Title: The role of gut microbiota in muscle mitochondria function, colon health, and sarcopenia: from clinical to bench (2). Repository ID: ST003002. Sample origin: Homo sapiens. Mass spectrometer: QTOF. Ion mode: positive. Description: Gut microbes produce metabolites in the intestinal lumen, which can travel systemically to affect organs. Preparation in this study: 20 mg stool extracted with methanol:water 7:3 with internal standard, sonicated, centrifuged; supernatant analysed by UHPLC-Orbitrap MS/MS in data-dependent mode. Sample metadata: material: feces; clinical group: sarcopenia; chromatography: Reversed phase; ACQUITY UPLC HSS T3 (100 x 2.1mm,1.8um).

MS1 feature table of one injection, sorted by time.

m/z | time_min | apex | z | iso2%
548.2 | 11.04 | 9.6e2 | - | -
599.4 | 11.04 | 8.3e2 | - | -
485.4 | 11.04 | 6.1e2 | - | -
483.3 | 11.04 | 5.9e2 | - | -
559.4 | 11.04 | 5.6e2 | - | -
531.4 | 11.04 | 4.4e2 | - | -
517.4 | 11.04 | 4.1e2 | - | -
479.3 | 11.04 | 3.8e2 | - | -
616.4 | 11.04 | 3.2e2 | - | -
481.4 | 11.04 | 3.2e2 | - | -
533.4 | 11.04 | 2.4e2 | - | -
426.3 | 11.05 | 4.4e2 | - | -
484.3 | 11.05 | 4.3e2 | - | -
439.3 | 11.07 | 4.4e2 | - | -
571.5 | 11.09 | 2.5e2 | - | -
475.3 | 11.10 | 2.5e2 | - | -
185.1 | 11.11 | 4.8e2 | - | -
394.4 | 11.11 | 4.8e2 | - | -
673.5 | 11.11 | 3.2e2 | - | -
716.5 | 11.12 | 3.8e2 | - | -
159.0 | 11.12 | 3.0e2 | - | -
584.5 | 11.13 | 1.7e3 | 1 | -
369.3 | 11.13 | 1.1e3 | - | -
441.3 | 11.13 | 5.8e2 | - | -
349.3 | 11.13 | 3.8e2 | - | -
424.4 | 11.13 | 3.3e2 | - | -
227.1 | 11.14 | 6.4e2 | - | -
512.4 | 11.14 | 4.0e2 | - | -
87.0 | 11.14 | 3.3e2 | - | -
403.3 | 11.14 | 5.1e2 | - | -
441.4 | 11.14 | 4.0e2 | - | -
283.2 | 11.14 | 3.0e2 | - | -
672.5 | 11.15 | 8.0e2 | - | -
181.1 | 11.15 | 4.2e2 | - | -
686.5 | 11.15 | 3.5e2 | - | -
279.2 | 11.15 | 3.2e2 | - | -
483.4 | 11.15 | 2.6e2 | - | -
423.4 | 11.16 | 4.1e2 | - | -
386.4 | 11.16 | 3.4e2 | - | -
540.4 | 11.17 | 2.1e3 | 1 | -
457.3 | 11.17 | 8.8e2 | - | -
441.4 | 11.17 | 6.8e2 | - | -
600.5 | 11.17 | 3.4e2 | - | -
628.5 | 11.18 | 1.1e3 | 1 | -
425.4 | 11.18 | 3.2e2 | - | -
527.4 | 11.18 | 2.9e2 | - | -
481.4 | 11.19 | 3.7e2 | - | -
297.3 | 11.19 | 4.5e2 | - | -
431.4 | 11.20 | 2.6e2 | - | -
433.3 | 11.20 | 2.6e2 | - | -
165.1 | 11.21 | 1.2e3 | - | -
501.4 | 11.21 | 9.5e2 | 1 | -
485.4 | 11.21 | 6.6e2 | - | -
379.3 | 11.21 | 4.6e2 | - | -
589.4 | 11.21 | 3.7e2 | - | -
426.3 | 11.21 | 2.7e2 | - | -
484.4 | 11.22 | 5.6e2 | - | -
536.3 | 11.23 | 8.2e2 | - | -
537.3 | 11.23 | 4.7e2 | - | -
483.4 | 11.24 | 5.1e2 | - | -
545.4 | 11.24 | 4.9e2 | - | -
608.3 | 11.24 | 4.2e2 | - | -
475.3 | 11.24 | 3.1e2 | - | -
453.4 | 11.26 | 5.7e2 | - | -
458.3 | 11.26 | 4.0e2 | - | -
496.4 | 11.27 | 2.3e3 | 1 | -
501.4 | 11.27 | 8.1e2 | - | -
599.4 | 11.27 | 6.3e2 | - | -
439.3 | 11.27 | 4.0e2 | - | -
195.1 | 11.28 | 4.1e2 | - | -
369.3 | 11.29 | 3.7e2 | - | -
151.1 | 11.29 | 3.2e2 | - | -
89.1 | 11.29 | 3.1e2 | - | -
452.4 | 11.29 | 2.1e3 | - | -
457.3 | 11.29 | 1.8e3 | - | -
364.3 | 11.30 | 4.8e2 | - | -
391.3 | 11.30 | 3.0e2 | - | -
408.4 | 11.31 | 1.5e3 | 1 | -
239.1 | 11.31 | 3.4e2 | - | -
413.3 | 11.33 | 9.6e2 | - | -
447.3 | 11.34 | 1.8e3 | 1 | -
529.9 | 11.34 | 3.3e2 | - | -
527.4 | 11.34 | 2.6e2 | - | -
469.3 | 11.35 | 1.3e3 | - | -
429.3 | 11.35 | 6.2e2 | - | -
313.3 | 11.35 | 4.4e2 | - | -
335.3 | 11.36 | 4.3e2 | - | -
108.0 | 11.38 | 3.6e2 | - | -
444.4 | 11.38 | 3.0e2 | - | -
399.3 | 11.39 | 2.7e2 | - | -
87.0 | 11.40 | 6.5e2 | - | -
227.1 | 11.42 | 1.6e3 | - | -
591.3 | 11.43 | 3.4e2 | - | -
350.3 | 11.44 | 8.6e2 | - | -
328.3 | 11.46 | 1.7e3 | 1 | -
592.3 | 11.47 | 9.1e2 | - | -
512.4 | 11.48 | 3.6e2 | - | -
449.4 | 11.50 | 9.9e2 | - | -
447.4 | 11.52 | 3.4e2 | - | -
471.3 | 11.53 | 3.6e2 | - | -
